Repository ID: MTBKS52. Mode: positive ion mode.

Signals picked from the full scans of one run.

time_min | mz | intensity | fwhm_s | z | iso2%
1.19 | 732.915 | 2.0e0 | 4 | - | -
1.21 | 275.988 | 2.4e1 | 6 | - | -
1.22 | 245.949 | 4.1e0 | 3 | - | -
1.23 | 130.051 | 1.8e1 | 4 | - | -
1.23 | 135.942 | 3.0e0 | 4 | - | -
1.23 | 175.126 | 2.0e0 | 5 | - | -
1.23 | 189.954 | 2.0e0 | 3 | - | -
1.24 | 142.967 | 5.1e0 | 5 | - | -
1.24 | 126.971 | 5.1e0 | 4 | - | -
1.25 | 113.966 | 1.8e1 | 13 | - | -
1.26 | 145.964 | 1.4e1 | 4 | - | -
1.26 | 193.940 | 6.1e0 | 6 | - | -
1.26 | 110.008 | 5.1e0 | 4 | - | -
1.26 | 111.041 | 3.0e0 | 3 | - | -
1.27 | 101.026 | 1.2e1 | 5 | - | -
1.28 | 158.966 | 2.2e1 | 3 | - | -
1.28 | 145.053 | 8.1e0 | 5 | - | -
1.28 | 297.077 | 5.1e0 | 5 | - | -
1.28 | 154.967 | 4.1e0 | 5 | - | -
1.28 | 571.067 | 3.0e0 | 4 | - | -
1.29 | 114.968 | 9.9e0 | 8 | - | -
1.29 | 625.039 | 2.0e0 | 4 | - | -
1.29 | 136.065 | 2.8e1 | 4 | - | -
1.29 | 350.070 | 1.4e1 | 4 | - | -
1.29 | 299.055 | 3.0e0 | 5 | - | -
1.29 | 171.151 | 2.0e0 | 5 | - | -
1.30 | 276.002 | 1.4e1 | 6 | - | -
1.30 | 102.087 | 5.1e0 | 3 | - | -
1.30 | 112.961 | 4.1e0 | 3 | - | -
1.31 | 115.040 | 1.7e1 | 9 | - | -
1.31 | 148.059 | 1.6e1 | 8 | - | -
1.31 | 109.036 | 1.2e1 | 2 | - | -
1.31 | 203.049 | 6.1e0 | 6 | - | -
1.32 | 161.092 | 3.7e1 | 4 | - | -
1.33 | 247.038 | 1.4e1 | 4 | - | -
1.33 | 134.047 | 9.0e0 | 6 | - | -
1.34 | 158.962 | 3.5e1 | 6 | - | -
1.34 | 128.954 | 2.3e1 | 13 | - | -
1.34 | 124.035 | 1.6e1 | 5 | - | -
1.34 | 131.966 | 4.1e0 | 4 | - | -
1.34 | 130.968 | 2.3e1 | 8 | - | -
1.34 | 142.959 | 7.1e0 | 4 | - | -
1.34 | 329.940 | 5.7e0 | 4 | - | -
1.34 | 203.103 | 3.0e0 | 5 | - | -
1.35 | 231.110 | 2.0e0 | 3 | - | -
1.36 | 113.028 | 1.3e1 | 3 | - | -
1.36 | 273.944 | 5.5e0 | 4 | - | -
1.36 | 260.965 | 5.1e0 | 3 | - | -
1.36 | 117.939 | 4.1e0 | 6 | - | -
1.36 | 115.971 | 4.1e0 | 4 | - | -
1.36 | 438.010 | 3.0e0 | 4 | - | -
1.37 | 113.966 | 2.8e1 | 5 | - | -
1.37 | 104.111 | 1.7e1 | 3 | - | -
1.37 | 127.042 | 8.1e0 | 3 | - | -
1.37 | 229.152 | 8.1e0 | 6 | - | -
1.37 | 464.984 | 8.1e0 | 4 | - | -
1.37 | 234.952 | 4.1e0 | 5 | - | -
1.38 | 145.930 | 5.1e0 | 4 | - | -
1.39 | 360.970 | 3.0e0 | 4 | - | -
1.39 | 429.919 | 2.0e0 | 3 | - | -
1.40 | 191.020 | 1.6e1 | 5 | - | -
1.40 | 465.983 | 1.4e1 | 4 | - | -
1.40 | 386.056 | 2.0e0 | 5 | - | -
1.41 | 128.952 | 2.0e1 | 4 | - | -
1.41 | 469.982 | 1.5e1 | 3 | - | -
1.42 | 104.055 | 2.2e1 | 3 | - | -
1.42 | 283.951 | 1.2e1 | 3 | - | -
1.42 | 269.976 | 1.1e1 | 5 | - | -
1.42 | 145.013 | 9.0e0 | 4 | - | -
1.44 | 129.022 | 1.0e1 | 4 | - | -
1.46 | 244.984 | 1.1e1 | 6 | - | -
1.46 | 213.951 | 6.5e0 | 3 | - | -
1.47 | 170.029 | 1.6e1 | 5 | - | -
1.48 | 123.010 | 2.1e1 | 3 | - | -
1.48 | 187.024 | 9.2e0 | 5 | - | -
1.48 | 473.942 | 2.8e0 | 3 | - | -
1.49 | 147.031 | 3.1e1 | 3 | - | -
1.49 | 322.591 | 2.3e1 | 4 | - | -
1.49 | 170.011 | 2.3e1 | 4 | - | -
1.49 | 287.976 | 2.0e1 | 5 | - | -
1.49 | 187.114 | 1.8e1 | 7 | - | -
1.49 | 101.022 | 5.1e0 | 3 | - | -
1.50 | 175.026 | 2.5e1 | 4 | - | -
1.50 | 116.070 | 7.1e0 | 7 | - | -
1.50 | 231.102 | 3.0e0 | 4 | - | -
1.51 | 201.958 | 3.0e1 | 3 | - | -
1.51 | 215.017 | 2.7e1 | 3 | - | -
1.51 | 133.039 | 3.0e0 | 4 | - | -
1.51 | 261.059 | 1.6e1 | 4 | - | -
1.51 | 191.974 | 4.1e0 | 3 | - | -
1.51 | 278.973 | 3.0e0 | 6 | - | -
1.52 | 229.153 | 3.4e1 | 4 | - | -
1.52 | 263.958 | 2.6e1 | 4 | - | -
1.52 | 365.096 | 1.0e1 | 5 | - | -
1.52 | 142.962 | 6.2e0 | 3 | - | -
1.53 | 346.125 | 2.5e1 | 4 | - | -
1.54 | 342.946 | 3.0e0 | 3 | - | -
1.55 | 158.960 | 2.9e1 | 4 | - | -
1.55 | 145.928 | 6.4e0 | 3 | - | -
1.55 | 115.960 | 4.1e0 | 5 | - | -
1.56 | 130.970 | 2.4e1 | 14 | - | -
1.56 | 364.058 | 5.1e0 | 7 | - | -
1.56 | 102.019 | 4.1e0 | 4 | - | -
1.56 | 127.045 | 8.1e0 | 4 | - | -
1.58 | 130.052 | 2.5e1 | 4 | - | -
1.58 | 128.952 | 2.4e1 | 5 | - | -
1.58 | 153.037 | 7.8e0 | 5 | - | -
1.58 | 221.081 | 3.0e0 | 3 | - | -
1.58 | 397.063 | 3.0e0 | 4 | - | -
1.59 | 114.968 | 1.3e1 | 5 | - | -
1.59 | 182.974 | 5.1e0 | 5 | - | -
1.60 | 104.109 | 8.5e0 | 5 | - | -
1.61 | 117.935 | 9.0e0 | 6 | - | -
1.61 | 385.091 | 3.0e0 | 4 | - | -
1.64 | 114.973 | 9.1e0 | 7 | - | -
1.64 | 202.967 | 5.1e0 | 5 | - | -
1.65 | 145.951 | 1.0e1 | 5 | - | -
1.66 | 166.065 | 2.1e1 | 7 | - | -
1.66 | 160.105 | 6.1e0 | 4 | - | -
1.67 | 161.042 | 3.0e0 | 5 | - | -
1.67 | 167.064 | 4.1e0 | 5 | - | -
1.67 | 187.937 | 3.0e0 | 3 | - | -
1.68 | 128.955 | 2.7e1 | 4 | - | -
1.68 | 643.171 | 1.8e1 | 2 | - | -
1.68 | 182.088 | 1.7e1 | 5 | - | -
1.68 | 139.000 | 8.1e0 | 3 | - | -
1.68 | 112.968 | 5.7e0 | 6 | - | -
1.68 | 104.110 | 4.4e0 | 4 | - | -
1.68 | 118.944 | 3.0e0 | 4 | - | -
1.69 | 291.969 | 3.0e0 | 7 | - | -
1.69 | 210.942 | 3.0e0 | 2 | - | -
1.70 | 166.059 | 2.0e1 | 4 | - | -
1.71 | 159.972 | 7.1e0 | 6 | - | -
1.72 | 322.586 | 1.8e1 | 5 | - | -
1.72 | 270.981 | 6.1e0 | 4 | - | -
1.73 | 229.951 | 7.1e0 | 4 | - | -
1.73 | 278.580 | 2.0e0 | 4 | - | -
1.73 | 127.039 | 1.2e1 | 5 | - | -
1.73 | 338.083 | 5.1e0 | 4 | - | -
1.73 | 163.960 | 2.0e0 | 4 | - | -
1.74 | 186.960 | 1.9e1 | 2 | - | -
1.74 | 385.073 | 8.3e0 | 4 | - | -
1.75 | 277.041 | 4.1e0 | 4 | - | -
1.77 | 313.573 | 6.1e0 | 4 | - | -
1.77 | 149.954 | 5.1e0 | 4 | - | -
1.78 | 218.870 | 3.0e0 | 4 | - | -
1.78 | 187.955 | 3.0e0 | 4 | - | -
1.78 | 144.961 | 3.0e0 | 3 | - | -
1.78 | 117.940 | 1.2e1 | 6 | - | -
1.78 | 102.056 | 5.1e0 | 6 | - | -
1.80 | 643.172 | 2.5e1 | 6 | - | -
1.80 | 514.129 | 2.0e1 | 6 | - | -
1.82 | 106.045 | 2.0e0 | 3 | - | -
1.83 | 143.962 | 1.3e1 | 3 | - | -
1.83 | 120.024 | 2.0e0 | 6 | - | -
1.83 | 162.082 | 2.0e0 | 3 | - | -
1.83 | 130.008 | 6.5e0 | 4 | - | -
1.83 | 154.967 | 4.1e0 | 4 | - | -
1.84 | 130.971 | 3.2e1 | 3 | - | -
1.84 | 186.960 | 1.3e1 | 7 | - | -
1.84 | 115.041 | 6.8e0 | 4 | - | -
1.85 | 104.109 | 5.1e0 | 4 | - | -
1.86 | 145.014 | 1.4e1 | 5 | - | -
1.86 | 115.965 | 1.1e1 | 4 | - | -
1.86 | 242.560 | 8.1e0 | 4 | - | -
1.87 | 167.066 | 6.1e0 | 4 | - | -
1.87 | 148.056 | 5.9e0 | 4 | - | -
1.87 | 248.978 | 3.1e0 | 6 | - | -
1.88 | 189.000 | 6.2e0 | 3 | - | -
1.88 | 148.061 | 6.1e0 | 5 | - | -
1.88 | 668.066 | 5.1e0 | 4 | - | -
1.89 | 298.566 | 2.5e1 | 6 | - | -
1.89 | 666.081 | 1.9e1 | 4 | - | -
1.89 | 189.960 | 3.3e1 | 5 | - | -
1.89 | 361.004 | 1.2e1 | 5 | - | -
1.89 | 182.958 | 5.1e0 | 4 | - | -
1.89 | 124.992 | 3.0e0 | 5 | - | -
1.90 | 241.158 | 3.3e1 | 7 | - | -
1.90 | 221.086 | 9.5e0 | 3 | - | -
1.90 | 160.999 | 3.0e0 | 4 | - | -
1.91 | 100.509 | 4.1e0 | 2 | - | -
1.91 | 223.068 | 3.0e0 | 8 | - | -
1.92 | 103.039 | 2.0e0 | 5 | - | -
1.93 | 229.159 | 2.9e1 | 5 | - | -
1.93 | 116.069 | 4.1e0 | 4 | - | -
1.93 | 148.059 | 4.1e0 | 3 | - | -
1.94 | 112.957 | 6.1e0 | 7 | - | -
1.94 | 185.983 | 5.1e0 | 3 | - | -
1.94 | 449.217 | 5.1e0 | 4 | - | -
1.95 | 129.022 | 6.1e0 | 6 | - | -
1.97 | 157.997 | 1.0e1 | 2 | - | -
1.97 | 156.975 | 5.1e0 | 4 | - | -
1.98 | 102.095 | 6.1e0 | 2 | - | -
1.99 | 247.135 | 2.4e1 | 3 | - | -
1.99 | 112.953 | 5.3e0 | 4 | - | -
2.00 | 130.010 | 6.1e0 | 4 | - | -
2.01 | 649.237 | 9.1e0 | 4 | - | -
2.01 | 115.969 | 6.1e0 | 4 | - | -
2.02 | 142.959 | 4.1e0 | 3 | - | -
2.03 | 116.074 | 2.1e1 | 3 | - | -
2.03 | 111.984 | 1.0e1 | 3 | - | -
2.04 | 143.952 | 6.1e0 | 3 | - | -
2.05 | 110.019 | 3.0e0 | 7 | - | -
2.05 | 102.086 | 2.0e0 | 3 | - | -
2.07 | 140.966 | 5.1e0 | 5 | - | -
2.08 | 239.099 | 1.2e1 | 2 | - | -
2.08 | 156.975 | 5.1e0 | 4 | - | -
2.09 | 186.957 | 1.6e1 | 3 | - | -
2.09 | 116.067 | 8.1e0 | 3 | - | -
2.10 | 279.989 | 2.0e0 | 3 | - | -
2.11 | 258.889 | 3.0e0 | 4 | - | -
2.11 | 112.017 | 4.1e0 | 3 | - | -
2.12 | 128.955 | 3.7e1 | 10 | - | -
2.14 | 182.973 | 1.0e1 | 5 | - | -
2.14 | 143.961 | 8.1e0 | 4 | - | -
2.15 | 130.971 | 3.4e1 | 8 | - | -
2.17 | 114.972 | 1.5e1 | 13 | - | -
2.17 | 145.051 | 9.1e0 | 4 | - | -
2.18 | 102.127 | 2.0e0 | 6 | - | -
2.19 | 132.100 | 8.1e0 | 3 | - | -
2.20 | 574.141 | 5.1e0 | 2 | - | -
2.22 | 148.980 | 2.0e0 | 5 | - | -
2.23 | 186.956 | 2.4e1 | 6 | - | -
2.24 | 140.998 | 6.1e0 | 4 | - | -
2.25 | 143.956 | 7.1e0 | 3 | - | -
2.26 | 110.020 | 5.1e0 | 9 | - | -
2.27 | 203.146 | 2.3e1 | 3 | - | -
2.27 | 375.227 | 3.0e0 | 3 | - | -
2.27 | 148.980 | 2.0e0 | 5 | - | -
2.27 | 223.064 | 4.1e0 | 5 | - | -
2.28 | 166.092 | 7.1e0 | 4 | - | -
2.28 | 130.011 | 6.1e0 | 3 | - | -
2.29 | 141.058 | 7.1e0 | 3 | - | -
2.30 | 130.006 | 6.1e0 | 4 | - | -
2.30 | 227.079 | 4.1e0 | 3 | - | -
2.30 | 194.120 | 3.0e0 | 6 | - | -
2.31 | 111.976 | 1.0e1 | 4 | - | -
2.31 | 100.511 | 6.1e0 | 5 | - | -
2.31 | 110.965 | 3.0e0 | 4 | - | -
2.32 | 141.959 | 3.8e1 | 3 | - | -
2.33 | 102.092 | 4.1e0 | 3 | - | -
2.33 | 446.214 | 2.0e0 | 4 | - | -
2.34 | 128.955 | 3.2e1 | 8 | - | -
2.34 | 114.973 | 1.4e1 | 3 | - | -
2.34 | 102.011 | 6.1e0 | 6 | - | -
2.34 | 112.018 | 5.1e0 | 3 | - | -
2.34 | 116.974 | 3.0e0 | 3 | - | -
2.38 | 111.020 | 1.9e1 | 9 | - | -
2.42 | 186.957 | 2.1e1 | 7 | - | -
2.42 | 155.011 | 4.1e0 | 5 | - | -
2.43 | 208.954 | 3.0e0 | 5 | - | -
2.44 | 305.125 | 1.9e1 | 4 | - | -
2.44 | 102.021 | 1.0e1 | 4 | - | -
2.46 | 247.136 | 2.5e1 | 2 | - | -
2.46 | 236.948 | 6.1e0 | 2 | - | -
2.46 | 172.001 | 5.1e0 | 4 | - | -
2.47 | 111.023 | 1.4e1 | 4 | - | -
2.49 | 159.965 | 7.1e0 | 5 | - | -
2.49 | 128.952 | 3.5e1 | 8 | - | -
2.49 | 110.018 | 7.1e0 | 4 | - | -
2.49 | 100.507 | 5.1e0 | 4 | - | -
2.50 | 114.074 | 5.1e0 | 5 | - | -
2.51 | 247.957 | 1.4e1 | 4 | - | -
2.51 | 112.957 | 6.9e0 | 5 | - | -
2.51 | 102.092 | 5.1e0 | 5 | - | -
2.53 | 187.964 | 4.1e0 | 5 | - | -
2.54 | 154.992 | 5.1e0 | 3 | - | -
2.55 | 131.051 | 2.4e1 | 4 | - | -
2.56 | 453.152 | 4.1e0 | 3 | - | -
2.58 | 130.968 | 3.6e1 | 15 | - | -
2.59 | 137.061 | 3.0e1 | 4 | - | -
2.59 | 149.024 | 5.1e0 | 6 | - | -
2.60 | 434.162 | 2.5e1 | 3 | - | -
2.60 | 163.940 | 3.0e0 | 3 | - | -
2.60 | 101.042 | 2.0e0 | 5 | - | -
2.61 | 100.509 | 1.0e1 | 3 | - | -
2.61 | 137.980 | 3.0e0 | 4 | - | -
2.62 | 138.988 | 3.0e0 | 3 | - | -
2.63 | 169.973 | 5.1e0 | 5 | - | -
2.64 | 128.954 | 3.1e1 | 20 | - | -
2.64 | 117.933 | 1.0e1 | 3 | - | -
2.64 | 171.998 | 7.1e0 | 4 | - | -
2.65 | 137.026 | 1.2e1 | 3 | - | -
2.65 | 102.092 | 6.1e0 | 3 | - | -
2.66 | 158.006 | 1.3e1 | 4 | - | -
2.66 | 203.143 | 2.1e1 | 4 | - | -
2.67 | 165.060 | 1.4e1 | 3 | - | -
2.68 | 281.147 | 3.7e1 | 4 | - | -
2.69 | 141.960 | 3.6e1 | 8 | - | -
2.69 | 112.958 | 9.0e0 | 4 | - | -
2.69 | 117.936 | 7.1e0 | 4 | - | -
2.71 | 126.964 | 6.1e0 | 3 | - | -
2.71 | 128.032 | 3.0e0 | 4 | - | -
2.71 | 422.168 | 2.8e1 | 3 | - | -
2.73 | 290.167 | 8.1e0 | 4 | - | -
2.74 | 120.086 | 2.0e0 | 6 | - | -
2.77 | 115.966 | 9.9e0 | 15 | - | -
2.77 | 171.025 | 7.1e0 | 3 | - | -
2.77 | 102.131 | 3.6e0 | 4 | - | -
2.78 | 259.049 | 2.0e1 | 3 | - | -
2.78 | 130.010 | 4.1e0 | 6 | - | -
2.78 | 143.043 | 2.0e0 | 4 | - | -
2.79 | 260.154 | 1.8e1 | 3 | - | -
2.79 | 100.508 | 1.2e1 | 3 | - | -
2.79 | 112.017 | 9.1e0 | 10 | - | -
2.79 | 275.012 | 3.0e0 | 4 | - | -
2.83 | 119.053 | 3.0e0 | 5 | - | -
2.83 | 157.041 | 3.0e0 | 6 | - | -
2.84 | 186.961 | 2.2e1 | 8 | - | -
2.85 | 111.990 | 1.0e1 | 3 | - | -
2.85 | 129.953 | 3.0e0 | 4 | - | -
2.87 | 130.014 | 5.4e0 | 5 | - | -
2.88 | 114.970 | 1.2e1 | 13 | - | -
2.88 | 116.072 | 3.0e0 | 7 | - | -
2.89 | 231.175 | 2.2e1 | 3 | - | -
2.89 | 116.981 | 3.0e0 | 3 | - | -
2.90 | 158.006 | 1.8e1 | 5 | - | -
2.90 | 111.974 | 7.5e0 | 5 | - | -
2.91 | 229.151 | 9.1e0 | 9 | - | -
2.91 | 156.963 | 7.1e0 | 5 | - | -
2.93 | 135.104 | 2.4e1 | 3 | - | -
2.93 | 112.960 | 1.2e1 | 2 | - | -
2.93 | 351.068 | 4.6e0 | 2 | - | -
2.93 | 193.931 | 4.1e0 | 4 | - | -
2.93 | 142.960 | 3.0e0 | 5 | - | -
2.94 | 116.974 | 3.0e0 | 5 | - | -
2.95 | 112.017 | 7.1e0 | 6 | - | -
2.96 | 332.229 | 1.1e1 | 5 | - | -
2.96 | 145.936 | 8.1e0 | 4 | - | -
2.98 | 117.934 | 6.1e0 | 3 | - | -
2.98 | 182.956 | 5.1e0 | 6 | - | -
2.98 | 139.961 | 4.1e0 | 4 | - | -
2.99 | 128.952 | 3.2e1 | 12 | - | -
2.99 | 149.022 | 4.1e0 | 3 | - | -
3.00 | 158.000 | 1.3e1 | 5 | - | -
3.03 | 111.021 | 2.5e1 | 30 | - | -
3.03 | 375.178 | 2.0e0 | 5 | - | -
3.04 | 239.147 | 9.1e0 | 4 | - | -
3.04 | 154.994 | 1.3e1 | 13 | - | -
3.05 | 171.988 | 6.1e0 | 6 | - | -
3.05 | 187.957 | 4.1e0 | 6 | - | -
3.05 | 113.056 | 3.0e0 | 5 | - | -
3.05 | 189.073 | 2.0e0 | 4 | - | -
3.06 | 206.046 | 1.2e1 | 3 | - | -
3.06 | 100.510 | 1.1e1 | 5 | - | -
3.07 | 159.969 | 1.0e1 | 3 | - | -
3.08 | 110.021 | 1.1e1 | 3 | - | -
3.09 | 185.993 | 2.0e0 | 4 | - | -
3.10 | 102.129 | 3.0e0 | 10 | - | -
3.10 | 130.048 | 3.0e0 | 2 | - | -
3.10 | 199.179 | 3.0e0 | 4 | - | -
3.11 | 229.157 | 3.1e1 | 4 | - | -
3.11 | 125.989 | 3.0e0 | 5 | - | -
3.11 | 127.042 | 2.0e0 | 4 | - | -
3.12 | 115.967 | 1.0e1 | 5 | - | -
3.13 | 126.959 | 4.1e0 | 4 | - | -
3.14 | 159.958 | 8.1e0 | 5 | - | -
3.14 | 145.927 | 7.4e0 | 4 | - | -
3.15 | 128.953 | 3.5e1 | 21 | - | -
3.15 | 517.118 | 4.1e0 | 4 | - | -
3.15 | 151.083 | 2.0e0 | 5 | - | -
3.16 | 158.001 | 1.8e1 | 4 | - | -
3.16 | 130.007 | 8.1e0 | 3 | - | -
3.17 | 110.021 | 8.1e0 | 5 | - | -
3.17 | 102.089 | 4.1e0 | 7 | - | -
3.18 | 175.037 | 2.0e0 | 6 | - | -
3.19 | 114.974 | 8.7e0 | 8 | - | -
3.20 | 115.963 | 7.1e0 | 4 | - | -
3.20 | 203.050 | 2.0e0 | 4 | - | -
3.21 | 421.173 | 5.1e0 | 4 | - | -
3.21 | 171.151 | 3.0e0 | 4 | - | -
3.22 | 353.093 | 2.7e1 | 3 | - | -
3.22 | 111.020 | 2.5e1 | 9 | - | -
3.22 | 443.036 | 1.2e1 | 2 | - | -
3.23 | 483.049 | 2.0e1 | 4 | - | -
3.23 | 484.047 | 1.4e1 | 2 | - | -
3.24 | 186.961 | 2.7e1 | 5 | - | -
3.24 | 171.988 | 7.1e0 | 6 | - | -
3.24 | 100.508 | 6.0e0 | 6 | - | -
3.25 | 143.957 | 7.1e0 | 4 | - | -
3.26 | 562.239 | 2.1e1 | 4 | - | -
3.26 | 112.024 | 6.1e0 | 4 | - | -
3.27 | 112.014 | 1.6e1 | 4 | - | -
3.27 | 159.968 | 6.1e0 | 5 | - | -
3.28 | 182.983 | 5.1e0 | 6 | - | -
3.29 | 145.927 | 9.4e0 | 4 | - | -
3.30 | 359.224 | 2.8e1 | 3 | - | -
3.30 | 115.967 | 8.1e0 | 3 | - | -
3.31 | 111.022 | 2.2e1 | 7 | - | -
3.31 | 130.009 | 6.5e0 | 5 | - | -
3.31 | 419.121 | 2.2e1 | 3 | - | -
3.32 | 117.930 | 4.2e0 | 4 | - | -
3.32 | 142.965 | 4.1e0 | 4 | - | -
3.33 | 186.958 | 2.5e1 | 9 | - | -
3.33 | 236.945 | 4.1e0 | 4 | - | -
3.34 | 421.199 | 4.1e0 | 5 | - | -
3.35 | 261.144 | 1.1e1 | 4 | - | -
3.35 | 143.047 | 6.1e0 | 5 | - | -
3.35 | 154.959 | 4.1e0 | 5 | - | -
3.35 | 101.094 | 3.0e0 | 5 | - | -
